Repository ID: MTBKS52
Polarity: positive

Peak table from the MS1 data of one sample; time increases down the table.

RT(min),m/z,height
12.98,117.964,1.5e1
12.98,570.472,1.4e1
12.98,665.150,1.3e1
12.99,474.274,1.4e1
13.00,335.263,2.2e1
13.00,140.961,2.0e1
13.01,549.420,1.9e1
13.01,532.292,1.9e1
13.01,567.204,1.8e1
13.01,465.219,1.7e1
13.01,614.490,1.5e1
13.01,141.966,6.0e1
13.01,565.210,4.5e1
13.01,531.408,3.9e1
13.01,1017.585,2.7e1
13.01,319.286,2.0e1
13.02,711.479,2.0e1
13.03,473.272,5.6e1
13.03,510.298,5.2e1
13.03,143.965,4.8e1
13.03,364.342,3.0e1
13.04,429.330,2.4e1
13.04,424.371,1.4e1
13.04,469.124,1.3e1
13.05,531.272,6.0e1
13.05,139.992,5.8e1
13.05,407.351,1.5e1
13.05,125.970,1.3e1
13.05,483.129,1.2e1
13.07,241.888,2.6e1
13.08,143.963,5.2e1
13.10,158.963,2.4e1
13.11,141.965,6.1e1
13.11,570.460,2.6e1
13.11,223.997,1.7e1
13.11,144.986,1.1e1
13.11,890.552,1.1e1
13.12,113.966,3.3e1
13.12,142.992,1.3e1
13.12,873.529,1.2e1
13.12,182.970,3.0e1
13.13,812.480,2.3e1
13.14,111.521,4.2e1
13.14,241.885,1.8e1
13.16,284.921,1.4e1
13.17,139.989,5.3e1
13.17,526.429,3.3e1
13.17,140.958,1.3e1
13.19,115.964,2.5e1
13.20,140.997,3.4e1
13.20,145.959,2.2e1
13.22,570.469,1.7e1
13.22,117.968,1.1e1
13.23,243.892,2.7e1
13.23,165.986,1.6e1
13.23,245.875,1.2e1
13.23,457.235,4.8e1
13.23,869.505,3.3e1
13.23,223.993,2.2e1
13.24,491.175,7.1e1
13.24,418.252,3.9e1
13.24,493.173,2.7e1
13.24,436.264,2.3e1
13.24,144.984,1.4e1
13.24,483.419,1.1e1
13.26,263.241,6.0e1
13.26,591.099,2.4e1
13.26,101.073,1.5e1
13.26,593.096,1.2e1
13.27,925.423,1.4e1
13.28,482.414,1.6e1
13.28,201.013,1.4e1
13.28,139.992,6.6e1
13.28,492.165,1.5e1
13.29,570.449,1.6e1
13.29,154.971,1.5e1
13.30,102.128,1.1e1
13.32,165.990,1.4e1
13.33,241.890,2.8e1
13.34,140.958,1.4e1
13.34,117.960,1.1e1
13.34,141.001,2.9e1
13.35,487.360,2.7e1
13.35,145.959,2.7e1
13.36,115.968,2.7e1
13.37,338.288,5.4e1
13.37,353.272,2.5e1
13.38,184.990,5.2e1
13.39,165.986,1.4e1
13.39,101.072,1.9e1
13.39,154.970,1.6e1
13.41,112.516,2.7e1
13.43,182.964,3.2e1
13.43,482.403,1.9e1
13.43,138.981,1.2e1
13.44,158.964,2.0e1
13.44,154.966,1.3e1
13.45,140.997,3.9e1
13.45,243.889,3.4e1
13.45,101.511,1.1e1
13.45,139.990,6.4e1
13.45,112.519,2.5e1
13.47,443.340,2.6e1
13.47,142.995,1.4e1
13.47,117.967,1.4e1
13.49,111.521,4.9e1
13.49,184.990,4.6e1
13.50,184.987,4.8e1
13.50,182.971,3.4e1
13.50,417.251,3.7e1
13.50,101.010,1.4e1
13.51,143.962,5.1e1
13.53,435.245,1.9e1
13.55,538.202,3.2e1
13.56,141.960,3.8e1
13.56,111.523,3.5e1
13.56,110.019,2.7e1
13.56,438.394,1.4e1
13.56,509.287,2.9e1
13.56,336.332,2.1e1
13.56,512.737,2.0e1
13.56,624.186,1.5e1
13.57,154.970,1.5e1
13.58,271.604,2.6e1
13.58,113.964,2.5e1
13.58,888.542,1.1e1
13.59,1020.441,2.9e1
13.59,101.075,2.0e1
13.59,1026.473,1.8e1
13.60,578.201,6.6e1
13.60,917.523,3.9e1
13.60,509.294,2.9e1
13.60,782.331,2.2e1
13.60,513.220,2.1e1
13.61,1503.731,5.8e1
13.61,304.977,5.4e1
13.61,536.193,5.4e1
13.61,291.614,4.2e1
13.61,709.200,3.8e1
13.61,780.826,3.2e1
13.61,992.537,1.8e1
13.61,583.342,1.7e1
13.61,919.527,1.3e1
13.61,948.523,5.1e1
13.61,270.602,4.6e1
13.61,1504.723,3.4e1
13.61,580.219,2.8e1
13.61,562.321,2.5e1
13.61,507.270,1.5e1
13.61,344.010,1.3e1
13.61,165.995,1.2e1
13.61,547.194,1.1e1
13.62,271.097,6.7e1
13.62,1019.461,5.4e1
13.62,300.980,4.5e1
13.62,1025.462,3.0e1
13.62,1018.455,2.8e1
13.62,538.686,1.8e1
13.62,778.819,1.7e1
13.62,779.815,1.5e1
13.62,1447.769,1.2e1
13.63,506.257,6.2e1
13.63,512.733,3.3e1
13.63,693.204,2.2e1
13.63,338.286,2.2e1
13.63,113.967,1.9e1
13.63,521.218,1.8e1
13.63,779.827,1.7e1
13.63,247.061,1.4e1
13.63,567.149,1.3e1
13.64,917.508,4.7e1
13.64,714.211,1.8e1
13.64,502.232,1.6e1
13.64,781.838,1.3e1
13.65,514.319,3.9e1
13.65,579.188,3.0e1
13.65,624.207,1.4e1
13.66,143.964,3.5e1
13.66,272.098,1.9e1
13.67,300.986,4.3e1
13.67,270.605,3.6e1
13.67,291.113,2.7e1
13.67,639.127,2.7e1
13.67,712.223,2.5e1
13.67,243.887,2.1e1
13.67,115.966,2.4e1
13.67,269.103,2.3e1
13.68,101.071,2.8e1
13.68,113.964,1.9e1
13.68,582.214,1.8e1
13.68,1025.433,1.3e1
13.69,537.687,1.3e1
13.69,101.507,1.1e1
13.70,435.247,1.8e1
13.71,271.098,6.6e1
13.71,158.963,1.3e1
13.72,333.148,3.0e1
13.72,639.116,2.8e1
13.73,607.263,6.5e1
13.73,917.510,2.4e1
13.74,606.251,2.2e1
13.77,417.248,4.0e1
13.77,223.994,2.5e1
13.77,292.114,1.2e1
13.77,570.479,1.1e1
13.78,517.381,1.5e1
13.78,525.387,2.8e1
13.78,685.117,1.5e1
13.79,101.507,1.3e1
13.79,270.605,1.1e1
13.80,142.992,2.1e1
13.80,639.119,1.3e1
13.81,417.243,4.0e1
13.81,243.889,3.7e1
13.81,746.570,1.8e1
13.83,438.385,2.7e1
13.83,184.986,5.5e1
13.83,407.340,2.2e1
13.83,241.891,2.1e1
13.83,280.265,1.6e1
13.83,443.336,1.5e1
13.84,101.011,1.2e1
13.86,341.280,1.5e1
13.87,111.523,4.9e1
13.88,145.962,2.9e1
13.88,113.970,1.9e1
13.88,702.533,1.6e1
13.89,245.889,1.9e1
13.89,165.989,1.5e1
13.89,337.276,4.8e1
13.90,112.518,3.2e1
13.92,245.884,1.8e1
13.93,142.987,1.8e1
13.93,263.242,1.5e1
13.94,465.261,1.8e1
13.94,223.999,2.5e1
13.94,658.515,1.4e1
13.97,113.966,2.4e1
13.98,243.888,4.5e1
13.99,140.996,4.1e1
14.00,241.885,2.5e1
14.01,143.964,6.2e1
14.01,311.269,3.0e1
14.03,156.994,1.2e1
14.03,244.888,1.1e1
14.04,570.472,1.4e1
14.05,113.016,3.3e1
14.05,100.010,2.2e1
14.05,337.282,4.4e1
14.05,140.996,4.0e1
14.05,101.073,2.3e1
14.05,485.120,1.4e1
14.06,337.277,4.1e1
14.06,112.520,3.4e1
14.06,466.414,1.4e1
14.07,263.239,3.6e1
14.07,110.019,2.2e1
14.08,184.988,5.9e1
14.08,182.964,3.4e1
14.09,117.962,1.5e1
14.10,243.891,4.2e1
14.10,101.511,1.7e1
14.10,101.013,1.3e1
14.10,158.977,1.5e1
14.10,144.988,1.5e1
14.11,223.992,2.8e1
14.12,113.018,2.7e1
14.12,353.338,1.6e1
14.12,397.378,1.2e1
14.13,452.395,2.1e1
14.14,332.146,4.5e1
14.14,235.173,3.3e1
14.14,109.104,3.0e1
14.14,209.158,2.2e1
14.14,245.891,1.9e1
14.14,456.217,1.5e1
14.15,123.119,1.3e1
14.16,123.114,2.1e1
14.16,223.171,2.4e1
14.18,702.539,2.0e1
14.19,145.955,2.1e1
14.20,115.967,3.2e1
14.21,531.408,4.7e1
14.21,140.994,4.2e1
14.21,711.475,2.9e1
14.21,549.418,2.2e1
14.22,186.981,2.6e1
14.22,728.489,1.4e1
14.23,141.987,3.0e1
14.25,284.911,1.7e1
14.26,158.969,1.5e1
14.27,417.242,2.0e1
14.28,482.416,2.3e1
14.28,142.996,1.8e1
14.29,182.963,4.4e1
14.29,672.420,3.5e1
14.29,263.234,2.2e1
14.30,617.416,5.4e1
14.30,616.418,4.2e1
14.30,615.411,4.1e1
14.30,337.281,2.5e1
14.31,633.417,6.9e1
14.31,184.993,5.3e1
14.31,115.970,2.2e1
14.32,113.018,3.4e1
14.33,140.999,5.6e1
14.33,186.982,3.2e1
14.33,113.967,1.4e1
14.34,443.339,2.3e1
14.35,182.969,4.9e1
14.35,140.995,4.3e1
14.35,141.960,3.1e1
14.35,478.443,1.8e1
14.35,101.012,1.5e1
14.35,417.237,1.4e1
14.36,145.957,3.1e1
14.36,101.512,1.6e1
14.36,102.131,1.4e1
14.37,241.889,2.7e1
14.37,452.416,1.5e1
14.38,165.993,1.5e1
14.38,144.988,1.2e1
14.39,143.962,6.0e1
14.39,245.888,2.4e1
14.39,422.388,2.2e1
14.39,138.979,1.6e1
14.41,115.967,2.7e1
14.41,100.015,2.7e1
14.42,223.990,2.3e1
14.44,114.018,1.2e1
14.45,186.985,3.0e1
14.45,582.588,1.3e1
14.45,566.558,1.2e1
14.45,614.499,1.2e1
14.45,536.524,1.1e1
14.45,149.021,1.1e1
14.46,140.994,3.9e1
14.47,369.184,2.7e1
14.48,367.194,5.9e1
14.48,520.500,1.2e1
14.49,613.217,1.7e1
14.51,101.009,1.2e1
14.53,184.989,7.0e1
14.53,243.889,6.5e1
14.54,539.198,3.5e1
14.54,448.266,2.9e1
14.54,223.993,3.0e1
14.55,541.190,2.1e1
14.56,337.278,1.4e1
14.57,140.998,4.7e1
14.57,113.016,3.3e1
14.57,102.128,1.6e1
14.58,243.885,5.2e1
14.58,270.602,1.2e1
14.58,113.963,1.1e1
14.59,284.915,2.6e1
14.59,182.190,1.1e1
14.60,290.613,1.4e1
14.61,537.176,1.7e1
14.62,536.195,1.2e1
14.63,182.968,4.2e1
14.63,352.324,1.9e1
14.63,468.446,1.9e1
14.63,494.475,1.4e1
14.64,113.018,2.5e1
14.64,480.461,1.9e1
14.64,291.613,1.7e1
14.64,592.567,1.3e1
14.65,141.972,4.2e1
14.65,223.993,2.9e1
14.65,566.572,1.5e1
14.65,616.586,1.2e1
14.65,545.499,1.1e1
14.65,594.598,1.6e1
14.65,368.135,1.3e1
14.66,682.368,7.1e1
14.66,659.288,6.0e1
14.66,615.212,2.2e1
14.66,560.521,1.6e1
14.67,724.373,2.1e1
14.67,100.011,2.0e1
14.67,271.604,1.6e1
14.68,312.271,2.7e1
14.68,138.978,1.4e1
14.68,620.612,1.4e1
14.68,110.018,1.3e1
14.69,540.200,3.7e1
14.69,354.340,3.6e1
14.70,141.001,3.8e1
14.70,422.380,1.2e1
14.71,613.224,3.1e1
14.71,532.484,1.5e1
14.71,548.515,1.2e1
14.71,156.992,1.2e1
14.71,141.961,2.7e1
14.71,223.989,2.3e1
14.72,502.224,2.2e1
14.72,622.621,1.7e1
14.73,290.613,4.8e1
14.73,186.984,3.1e1
